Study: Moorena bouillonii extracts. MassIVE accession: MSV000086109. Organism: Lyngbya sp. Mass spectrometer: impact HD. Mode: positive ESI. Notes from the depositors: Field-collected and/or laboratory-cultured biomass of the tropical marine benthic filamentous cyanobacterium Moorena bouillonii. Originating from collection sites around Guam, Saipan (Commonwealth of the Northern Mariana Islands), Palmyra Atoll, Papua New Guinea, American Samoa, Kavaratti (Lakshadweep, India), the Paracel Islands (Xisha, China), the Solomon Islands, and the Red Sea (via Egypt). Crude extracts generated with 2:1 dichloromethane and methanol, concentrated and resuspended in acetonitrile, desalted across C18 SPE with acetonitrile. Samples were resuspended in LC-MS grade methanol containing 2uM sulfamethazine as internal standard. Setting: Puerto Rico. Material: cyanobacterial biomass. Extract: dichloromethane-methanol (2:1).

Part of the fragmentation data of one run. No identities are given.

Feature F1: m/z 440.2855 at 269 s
404.3071; 1000
405.3109; 263
406.3134; 27
440.2851; 308

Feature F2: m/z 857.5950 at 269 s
404.3075; 1000
405.3110; 255
406.3140; 29
440.2853; 649
441.2886; 169
442.2837; 200
443.2870; 41

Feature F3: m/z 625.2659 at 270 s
254.2334; 50
477.9851; 47
538.2542; 66
540.0042; 132
558.0146; 47
565.2437; 45
566.2482; 33
622.0287; 1000
623.0315; 261
625.2662; 114

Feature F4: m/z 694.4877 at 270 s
276.2147; 230
335.1383; 234
349.1549; 183
367.1648; 489
424.2618; 201
480.2883; 333
620.4134; 1000
621.4167; 379
622.4192; 117
694.4885; 983

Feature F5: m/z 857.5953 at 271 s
404.3075; 1000
405.3110; 258
406.3145; 30
440.2854; 202
441.2891; 50
442.2832; 60

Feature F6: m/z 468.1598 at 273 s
153.0379; 152
378.1945; 658
379.1978; 152
380.1922; 196
414.1722; 1000
415.1751; 260
416.1696; 610
430.1674; 211
432.1811; 417
434.1793; 262

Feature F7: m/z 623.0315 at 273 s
254.2342; 286
477.9856; 142
531.2363; 120
540.0046; 439
551.2612; 67
558.0159; 111
559.2333; 95
605.2756; 248
606.2781; 95
623.0316; 1000

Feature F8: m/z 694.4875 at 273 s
276.2175; 401
339.1333; 160
367.1644; 312
424.2616; 263
441.2412; 161
480.2906; 251
592.3817; 436
620.4135; 716
621.4151; 279
694.4877; 1000

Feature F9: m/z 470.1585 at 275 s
153.0380; 173
378.1948; 667
379.1974; 172
380.1918; 233
414.1721; 1000
415.1761; 255
416.1707; 640
432.1798; 395
434.1802; 248
438.2689; 146

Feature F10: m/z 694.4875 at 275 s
276.2177; 432
339.1328; 339
367.1649; 226
424.2601; 218
480.2903; 284
592.3819; 637
593.3835; 248
620.4134; 604
621.4152; 241
694.4863; 1000

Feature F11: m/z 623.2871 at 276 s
254.2341; 278
393.9641; 204
455.9829; 179
475.9885; 191
477.9864; 363
531.2369; 202
540.0047; 894
558.0151; 306
605.2753; 282
623.2864; 1000

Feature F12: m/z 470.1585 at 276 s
153.0382; 165
378.1948; 753
379.1977; 162
380.1916; 232
414.1725; 1000
415.1756; 247
416.1700; 604
417.1735; 154
432.1819; 373
434.1805; 250

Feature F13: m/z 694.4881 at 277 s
276.2181; 369
367.1652; 265
424.2616; 222
480.2897; 391
592.3835; 490
593.3807; 224
620.4120; 778
621.1842; 269
621.4179; 250
694.4864; 1000

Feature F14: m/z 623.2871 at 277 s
254.2335; 177
475.9900; 143
477.9860; 242
531.2376; 197
540.0045; 617
551.2631; 130
558.0148; 199
559.2335; 174
605.2744; 262
623.2870; 1000

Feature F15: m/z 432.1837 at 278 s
126.0112; 31
169.0347; 80
182.0439; 76
360.2277; 397
361.2314; 97
396.2059; 1000
397.2091; 252
398.2039; 322
399.2058; 49
432.1839; 50

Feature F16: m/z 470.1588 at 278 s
153.0379; 262
378.1941; 652
379.1961; 189
380.1934; 298
414.1725; 1000
415.1741; 268
416.1693; 758
432.1845; 323
434.1814; 203
438.2696; 851

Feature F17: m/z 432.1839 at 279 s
126.0116; 33
169.0347; 87
182.0436; 79
360.2274; 306
361.2308; 75
396.2056; 1000
397.2090; 262
398.2029; 343
399.2058; 52
432.1831; 49

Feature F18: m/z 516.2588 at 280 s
362.2971; 298
363.3012; 74
398.2755; 1000
399.2787; 253
400.2733; 277
401.2760; 43
444.3040; 112
480.2815; 219
481.2852; 59
482.2790; 65

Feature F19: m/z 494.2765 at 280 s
162.0907; 137
362.2975; 188
398.2755; 1000
399.2790; 238
400.2735; 303
426.2717; 427
427.2748; 108
428.2693; 118
434.2530; 205
436.2506; 139

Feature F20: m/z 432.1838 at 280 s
126.0114; 32
169.0346; 88
182.0439; 78
360.2276; 231
361.2311; 56
396.2057; 1000
397.2088; 262
398.2033; 326
399.2061; 51
432.1832; 46

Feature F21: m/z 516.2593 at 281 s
362.2978; 185
363.3014; 45
398.2758; 1000
399.2793; 259
400.2737; 294
401.2762; 51
444.3036; 75
480.2814; 215
481.2848; 57
482.2796; 67

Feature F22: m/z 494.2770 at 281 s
162.0910; 138
362.2982; 141
398.2758; 1000
399.2794; 250
400.2735; 300
426.2718; 415
427.2753; 110
428.2699; 120
434.2535; 193
436.2510; 131

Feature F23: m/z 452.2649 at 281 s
120.0751; 293
348.2795; 106
384.2588; 1000
385.2624; 261
386.2561; 292
398.2750; 370
420.2366; 574
421.2374; 126
422.2344; 392
436.2503; 145

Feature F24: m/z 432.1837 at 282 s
126.0117; 37
169.0347; 98
182.0439; 86
360.2278; 257
361.2314; 67
396.2057; 1000
397.2091; 251
398.2033; 334
399.2065; 52
432.1835; 41

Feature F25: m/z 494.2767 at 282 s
162.0909; 124
362.2979; 94
398.2758; 1000
399.2795; 255
400.2737; 283
426.2718; 410
427.2751; 110
428.2702; 116
434.2531; 173
436.2512; 115

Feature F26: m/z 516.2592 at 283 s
362.2977; 94
363.3011; 22
398.2759; 1000
399.2792; 250
400.2738; 285
401.2767; 47
444.3033; 31
480.2814; 221
481.2849; 56
482.2794; 65

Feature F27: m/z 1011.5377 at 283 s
398.2759; 210
399.2795; 58
400.2741; 67
480.2820; 1000
481.2852; 280
482.2800; 314
483.2832; 78
516.2590; 355
517.2629; 99
518.2565; 214

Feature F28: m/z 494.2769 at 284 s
162.0910; 123
362.2980; 92
398.2758; 1000
399.2793; 251
400.2737; 283
426.2719; 401
427.2753; 105
428.2701; 117
434.2536; 161
436.2510; 105

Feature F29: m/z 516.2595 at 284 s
362.2976; 101
363.3007; 23
398.2756; 1000
399.2792; 250
400.2736; 286
401.2766; 49
444.3039; 31
480.2812; 217
481.2850; 55
482.2795; 65

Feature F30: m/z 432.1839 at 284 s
126.0113; 26
169.0347; 74
182.0437; 71
360.2278; 199
361.2312; 50
396.2057; 1000
397.2092; 256
398.2034; 326
399.2060; 51
432.1836; 43

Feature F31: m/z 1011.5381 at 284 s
398.2758; 219
399.2793; 56
400.2741; 69
480.2817; 1000
481.2852; 274
482.2798; 318
483.2824; 77
516.2590; 378
517.2625; 101
518.2565; 218

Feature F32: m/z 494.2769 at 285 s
162.0910; 122
362.2978; 91
398.2760; 1000
399.2795; 253
400.2740; 298
426.2719; 404
427.2752; 110
428.2701; 121
434.2536; 167
436.2513; 114

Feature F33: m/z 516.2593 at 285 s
362.2979; 93
363.3010; 23
398.2759; 1000
399.2795; 250
400.2739; 282
401.2762; 49
444.3035; 28
480.2816; 223
481.2849; 59
482.2796; 65

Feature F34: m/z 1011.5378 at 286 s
398.2761; 223
400.2741; 66
480.2818; 1000
481.2854; 270
482.2800; 314
483.2829; 75
516.2590; 370
517.2623; 96
518.2567; 217
519.2599; 57

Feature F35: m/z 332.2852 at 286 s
103.0255; 41
105.0414; 1000
106.0446; 97
122.0702; 155
228.2166; 51
332.2855; 204

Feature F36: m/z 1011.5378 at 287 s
398.2761; 245
399.2794; 63
400.2741; 75
480.2816; 1000
481.2850; 259
482.2798; 311
483.2828; 77
516.2591; 333
517.2624; 88
518.2565; 203

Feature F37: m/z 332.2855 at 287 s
103.0254; 35
105.0415; 1000
106.0450; 75
122.0702; 129
228.2169; 47
332.2852; 183

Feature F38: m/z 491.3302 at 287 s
162.0906; 95
362.2978; 57
398.2757; 1000
399.2794; 161
400.2734; 88
426.2716; 408
427.2757; 63
434.2534; 214
462.2495; 77
491.3313; 108

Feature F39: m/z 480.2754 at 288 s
88.0437; 69
116.0437; 191
130.0614; 147
148.0736; 373
362.2987; 112
398.2758; 1000
399.2789; 282
400.2742; 375
412.2553; 252
414.2541; 76

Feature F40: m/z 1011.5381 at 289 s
398.2762; 214
400.2743; 62
480.2820; 1000
481.2855; 272
482.2803; 308
483.2834; 75
516.2596; 462
517.2628; 129
518.2569; 279
519.2608; 72

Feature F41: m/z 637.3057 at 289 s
147.0937; 70
337.0151; 293
393.0801; 327
469.1143; 84
525.1783; 394
526.1809; 106
581.2418; 1000
582.2456; 345
583.2482; 61
637.3055; 297

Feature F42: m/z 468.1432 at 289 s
169.0345; 94
182.0439; 92
394.1903; 787
395.1933; 189
396.1878; 282
430.1680; 1000
431.1713; 271
432.1654; 656
433.1685; 161
434.1639; 133

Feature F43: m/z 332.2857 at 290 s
103.0253; 38
105.0415; 1000
106.0450; 89
122.0702; 131
228.2172; 46
332.2855; 184

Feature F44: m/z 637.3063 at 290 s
337.0149; 331
393.0804; 347
469.1130; 78
525.1776; 378
526.1807; 109
552.2720; 69
581.2415; 1000
582.2448; 320
583.2479; 62
637.3052; 263

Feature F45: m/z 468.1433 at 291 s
169.0345; 97
182.0440; 85
394.1898; 774
395.1934; 201
396.1877; 265
430.1676; 1000
431.1711; 258
432.1652; 644
433.1680; 157
434.1631; 115

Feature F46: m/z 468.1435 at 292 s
169.0347; 108
182.0438; 92
394.1902; 780
395.1936; 190
396.1875; 270
430.1680; 1000
431.1718; 256
432.1653; 630
433.1685; 150
434.1630; 117

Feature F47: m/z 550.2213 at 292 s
396.2600; 389
397.2631; 96
398.2587; 100
432.2381; 1000
433.2417; 261
434.2357; 554
435.2389; 100
478.2663; 147
514.2432; 305
516.2405; 177

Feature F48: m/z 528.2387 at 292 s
162.0908; 209
396.2611; 240
432.2384; 1000
433.2420; 251
434.2357; 562
460.2340; 451
461.2377; 113
462.2316; 227
468.2157; 258
470.2127; 243

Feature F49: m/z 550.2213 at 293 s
396.2601; 376
397.2641; 95
398.2588; 100
432.2383; 1000
433.2415; 263
434.2357; 561
435.2387; 107
478.2660; 148
514.2432; 332
516.2410; 185

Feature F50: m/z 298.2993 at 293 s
88.0446; 37
102.0627; 40
116.0803; 18
158.1322; 20
228.2166; 737
229.2201; 102
298.2993; 1000

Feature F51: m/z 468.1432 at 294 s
169.0346; 107
182.0438; 87
394.1902; 781
395.1936; 195
396.1879; 264
430.1682; 1000
431.1714; 252
432.1656; 647
433.1686; 151
434.1633; 114

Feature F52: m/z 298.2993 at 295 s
88.0449; 44
102.0624; 48
116.0799; 22
158.1326; 22
228.2166; 752
229.2199; 107
298.2994; 1000

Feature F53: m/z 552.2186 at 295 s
396.2603; 387
397.2638; 104
398.2582; 125
432.2381; 1000
433.2419; 266
434.2356; 630
435.2392; 159
478.2662; 137
514.2435; 309
516.2411; 193

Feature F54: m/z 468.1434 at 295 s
169.0345; 126
182.0442; 94
394.1902; 821
395.1938; 203
396.1877; 283
430.1680; 1000
431.1719; 251
432.1656; 644
433.1691; 155
434.1628; 114

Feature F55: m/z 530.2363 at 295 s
162.0908; 206
396.2599; 240
432.2379; 1000
433.2416; 245
434.2357; 604
435.2401; 158
460.2340; 421
462.2318; 250
468.2155; 255
470.2128; 231

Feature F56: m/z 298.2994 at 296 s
88.0447; 41
102.0624; 53
116.0806; 19
144.1147; 17
158.1321; 24
228.2163; 703
229.2198; 94
298.2992; 1000

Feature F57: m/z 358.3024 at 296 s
79.0218; 22
103.0250; 31
105.0414; 1000
106.0448; 83
122.0702; 164
148.0527; 48
190.1035; 21
204.1200; 23
358.3021; 222

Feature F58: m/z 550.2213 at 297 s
396.2605; 351
397.2639; 91
398.2586; 96
432.2379; 1000
433.2414; 254
434.2353; 537
435.2392; 101
478.2658; 149
514.2432; 305
516.2410; 169

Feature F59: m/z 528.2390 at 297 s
162.0908; 192
396.2594; 214
432.2376; 1000
433.2414; 253
434.2350; 568
460.2340; 415
462.2317; 234
468.2154; 320
470.2127; 315
496.2115; 119

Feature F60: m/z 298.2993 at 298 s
88.0447; 41
102.0623; 44
116.0799; 22
158.1315; 20
228.2165; 744
229.2197; 94
298.2991; 1000
